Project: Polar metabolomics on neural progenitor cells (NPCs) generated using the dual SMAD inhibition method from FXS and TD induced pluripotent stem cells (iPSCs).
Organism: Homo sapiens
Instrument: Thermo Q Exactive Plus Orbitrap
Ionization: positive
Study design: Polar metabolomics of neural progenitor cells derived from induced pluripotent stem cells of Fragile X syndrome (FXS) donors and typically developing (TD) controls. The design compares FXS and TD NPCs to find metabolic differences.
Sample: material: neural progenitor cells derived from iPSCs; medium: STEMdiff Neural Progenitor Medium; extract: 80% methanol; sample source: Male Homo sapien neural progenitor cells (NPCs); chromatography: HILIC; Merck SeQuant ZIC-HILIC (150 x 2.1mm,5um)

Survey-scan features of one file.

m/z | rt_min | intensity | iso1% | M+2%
215.128 | 2.25 | 4.8e5 | - | -
564.359 | 2.25 | 4.0e5 | - | -
161.096 | 2.25 | 3.9e5 | - | -
520.334 | 2.25 | 3.6e5 | - | -
482.307 | 2.25 | 2.7e5 | - | -
403.232 | 2.25 | 2.6e5 | - | -
604.354 | 2.28 | 6.1e5 | - | -
560.327 | 2.28 | 5.7e5 | - | -
753.794 | 2.28 | 5.2e5 | 31 | -
754.573 | 2.28 | 5.0e5 | 41 | -
476.307 | 2.28 | 4.4e5 | - | -
177.127 | 2.28 | 2.9e5 | - | -
636.396 | 2.28 | 2.2e5 | - | -
685.908 | 2.30 | 6.5e5 | - | -
724.445 | 2.30 | 3.9e5 | 114 | -
432.280 | 2.30 | 3.8e5 | - | -
739.788 | 2.30 | 3.7e5 | - | -
180.102 | 2.30 | 3.5e5 | - | -
812.830 | 2.30 | 3.1e5 | - | -
769.139 | 2.30 | 2.9e5 | - | -
665.742 | 2.30 | 2.7e5 | - | -
487.790 | 2.30 | 2.3e5 | - | -
553.829 | 2.33 | 6.0e5 | 41 | -
430.265 | 2.33 | 4.6e5 | - | -
710.103 | 2.33 | 4.2e5 | - | -
223.119 | 2.33 | 3.8e5 | - | -
783.146 | 2.33 | 3.4e5 | - | -
783.815 | 2.33 | 3.3e5 | - | -
754.465 | 2.33 | 2.9e5 | - | -
767.459 | 2.33 | 2.4e5 | - | -
179.064 | 2.33 | 2.4e5 | - | -
693.749 | 2.33 | 1.9e5 | - | -
754.130 | 2.35 | 5.6e5 | - | -
388.254 | 2.35 | 4.1e5 | - | -
509.804 | 2.35 | 4.0e5 | - | -
695.094 | 2.35 | 3.5e5 | - | -
797.821 | 2.35 | 3.2e5 | 97 | -
680.419 | 2.35 | 3.2e5 | 91 | -
313.321 | 2.35 | 2.4e5 | - | -
708.759 | 2.35 | 2.3e5 | - | -
838.631 | 2.35 | 1.8e5 | - | -
703.548 | 2.35 | 1.4e5 | - | -
739.119 | 2.37 | 4.6e5 | - | -
695.763 | 2.37 | 2.5e5 | - | -
282.279 | 2.37 | 2.5e5 | - | -
811.668 | 2.37 | 2.3e5 | - | -
89.060 | 2.37 | 2.1e5 | - | -
344.228 | 2.40 | 5.4e5 | - | -
370.225 | 2.40 | 3.5e5 | - | -
219.113 | 2.40 | 2.8e5 | - | -
133.086 | 2.40 | 2.7e5 | - | -
212.164 | 2.40 | 2.5e5 | - | -
211.180 | 2.40 | 1.8e5 | - | -
300.202 | 2.42 | 5.1e5 | - | -
283.175 | 2.42 | 3.4e5 | - | -
502.498 | 2.42 | 3.1e5 | - | -
298.347 | 2.42 | 1.9e5 | - | -
520.509 | 2.42 | 1.8e5 | - | -
393.286 | 2.42 | 1.2e5 | - | -
111.044 | 2.44 | 6.3e5 | - | -
302.196 | 2.44 | 6.1e5 | - | -
83.050 | 2.44 | 5.5e5 | - | -
420.149 | 2.44 | 5.5e5 | - | -
176.107 | 2.44 | 4.6e5 | - | -
196.097 | 2.44 | 4.1e5 | - | -
105.070 | 2.44 | 3.7e5 | - | -
281.138 | 2.44 | 3.7e5 | - | -
85.029 | 2.44 | 3.4e5 | - | -
342.172 | 2.44 | 2.9e5 | - | -
176.074 | 2.44 | 2.7e5 | - | -
231.170 | 2.44 | 2.5e5 | - | -
256.175 | 2.44 | 2.5e5 | - | -
198.149 | 2.44 | 2.2e5 | - | -
490.286 | 2.44 | 2.2e5 | - | -
132.081 | 2.44 | 2.0e5 | - | -
188.092 | 2.44 | 2.0e5 | - | -
118.065 | 2.44 | 1.8e5 | - | -
370.203 | 2.44 | 1.8e5 | - | -
330.191 | 2.44 | 1.6e5 | - | -
183.102 | 2.44 | 1.6e5 | - | -
402.212 | 2.47 | 3.3e5 | - | -
204.123 | 2.47 | 2.7e5 | - | -
238.107 | 2.47 | 2.5e5 | - | -
446.259 | 2.47 | 1.7e5 | - | -
158.118 | 2.47 | 1.5e5 | - | -
368.229 | 2.47 | 1.5e5 | - | -
326.378 | 2.47 | 1.5e5 | - | -
215.978 | 2.47 | 1.1e5 | - | -
816.700 | 2.47 | 1.0e5 | - | -
418.389 | 2.49 | 5.4e5 | - | -
754.536 | 2.49 | 1.5e5 | - | -
725.557 | 2.51 | 1.2e5 | - | -
369.351 | 2.51 | 8.4e4 | - | -
302.305 | 2.56 | 1.5e5 | - | -
186.058 | 2.56 | 1.1e5 | - | -
155.118 | 2.56 | 9.0e4 | - | -
835.666 | 2.56 | 8.4e4 | - | -
90.409 | 2.56 | 6.0e4 | - | -
190.053 | 2.59 | 2.7e5 | - | -
232.227 | 2.59 | 2.1e5 | - | -
157.079 | 2.59 | 1.1e5 | - | -
663.453 | 2.59 | 1.1e5 | - | -
305.136 | 2.61 | 3.0e5 | - | -
198.053 | 2.61 | 2.4e5 | - | -
532.439 | 2.61 | 2.0e5 | - | -
380.241 | 2.61 | 1.7e5 | - | -
71.074 | 2.61 | 1.6e5 | - | -
281.207 | 2.61 | 9.7e4 | - | -
388.393 | 2.61 | 9.4e4 | - | -
214.099 | 2.61 | 9.1e4 | - | -
170.118 | 2.61 | 7.1e4 | - | -
520.509 | 2.61 | 7.1e4 | - | -
233.078 | 2.61 | 6.9e4 | - | -
271.319 | 2.61 | 6.6e4 | - | -
205.086 | 2.61 | 5.8e4 | - | -
193.095 | 2.61 | 5.6e4 | - | -
418.352 | 2.63 | 4.5e5 | 31 | -
222.053 | 2.63 | 1.7e5 | - | -
116.107 | 2.63 | 7.4e4 | - | -
227.175 | 2.66 | 1.9e5 | - | -
172.097 | 2.66 | 9.6e4 | - | -
208.100 | 2.66 | 9.0e4 | - | -
213.094 | 2.66 | 7.4e4 | - | -
243.185 | 2.68 | 8.3e4 | - | -
143.118 | 2.68 | 7.8e4 | - | -
101.116 | 2.68 | 6.3e4 | - | -
138.091 | 2.71 | 8.4e4 | - | -
280.162 | 2.71 | 6.4e4 | - | -
267.145 | 2.73 | 8.3e4 | - | -
160.116 | 2.75 | 7.2e4 | - | -
151.096 | 2.78 | 3.6e5 | - | -
136.087 | 2.78 | 1.9e5 | - | -
488.394 | 2.78 | 8.8e4 | - | -
161.082 | 2.78 | 5.9e4 | - | -
162.058 | 2.80 | 2.6e5 | - | -
101.035 | 2.80 | 7.8e4 | - | -
177.113 | 2.80 | 7.5e4 | - | -
153.102 | 2.80 | 7.5e4 | - | -
140.071 | 2.80 | 7.3e4 | - | -
335.296 | 2.80 | 5.7e4 | - | -
281.116 | 2.82 | 2.5e5 | - | -
95.086 | 2.82 | 9.3e4 | - | -
333.354 | 2.82 | 7.7e4 | - | -
157.097 | 2.82 | 6.3e4 | - | -
103.087 | 2.82 | 6.2e4 | - | -
332.310 | 2.85 | 3.7e5 | 25 | -
332.304 | 2.85 | 1.3e5 | - | -
409.183 | 2.85 | 1.3e5 | - | -
142.061 | 2.85 | 6.3e4 | - | -
168.123 | 2.87 | 1.3e5 | - | -
118.069 | 2.87 | 9.5e4 | - | -
313.176 | 2.87 | 8.8e4 | - | -
388.254 | 2.87 | 8.3e4 | - | -
87.100 | 2.90 | 4.8e5 | - | -
91.054 | 2.90 | 4.1e5 | - | -
502.498 | 2.90 | 3.0e5 | - | -
100.076 | 2.90 | 2.8e5 | - | -
268.212 | 2.90 | 2.5e5 | - | -
240.268 | 2.90 | 1.6e5 | - | -
83.082 | 2.90 | 1.6e5 | - | -
116.053 | 2.90 | 1.4e5 | - | -
243.185 | 2.90 | 1.2e5 | - | -
284.331 | 2.90 | 1.2e5 | - | -
110.060 | 2.90 | 9.9e4 | - | -
365.157 | 2.90 | 9.6e4 | - | -
331.209 | 2.90 | 8.9e4 | - | -
283.175 | 2.90 | 8.0e4 | - | -
168.077 | 2.90 | 5.6e4 | - | -
139.098 | 2.90 | 5.6e4 | - | -
141.102 | 2.90 | 5.4e4 | - | -
330.315 | 2.92 | 3.0e5 | 27 | -
171.185 | 2.92 | 1.5e5 | - | -
118.123 | 2.92 | 8.9e4 | - | -
231.206 | 2.94 | 1.8e5 | - | -
104.053 | 2.94 | 9.8e4 | - | -
83.086 | 2.94 | 6.5e4 | - | -
146.154 | 2.94 | 6.4e4 | - | -
235.111 | 2.97 | 5.2e5 | - | -
134.095 | 2.97 | 9.1e4 | - | -
804.486 | 2.97 | 9.0e4 | - | -
112.076 | 2.97 | 5.6e4 | - | -
311.164 | 2.99 | 3.2e5 | - | -
150.058 | 2.99 | 2.1e5 | - | -
174.022 | 2.99 | 1.6e5 | - | -
174.058 | 2.99 | 1.4e5 | - | -
516.427 | 2.99 | 1.4e5 | - | -
146.063 | 2.99 | 1.2e5 | - | -
398.266 | 2.99 | 6.7e4 | - | -
306.306 | 3.01 | 5.3e5 | - | -
91.055 | 3.01 | 2.9e5 | - | -
101.116 | 3.01 | 7.0e4 | - | -
744.589 | 3.01 | 6.9e4 | - | -
835.666 | 3.01 | 5.8e4 | - | -
586.362 | 3.04 | 1.1e5 | - | -
151.087 | 3.04 | 9.4e4 | - | -
826.500 | 3.04 | 8.7e4 | - | -
543.005 | 3.04 | 6.9e4 | - | -
192.102 | 3.04 | 6.8e4 | - | -
601.372 | 3.06 | 7.4e4 | - | -
270.102 | 3.06 | 5.6e4 | - | -
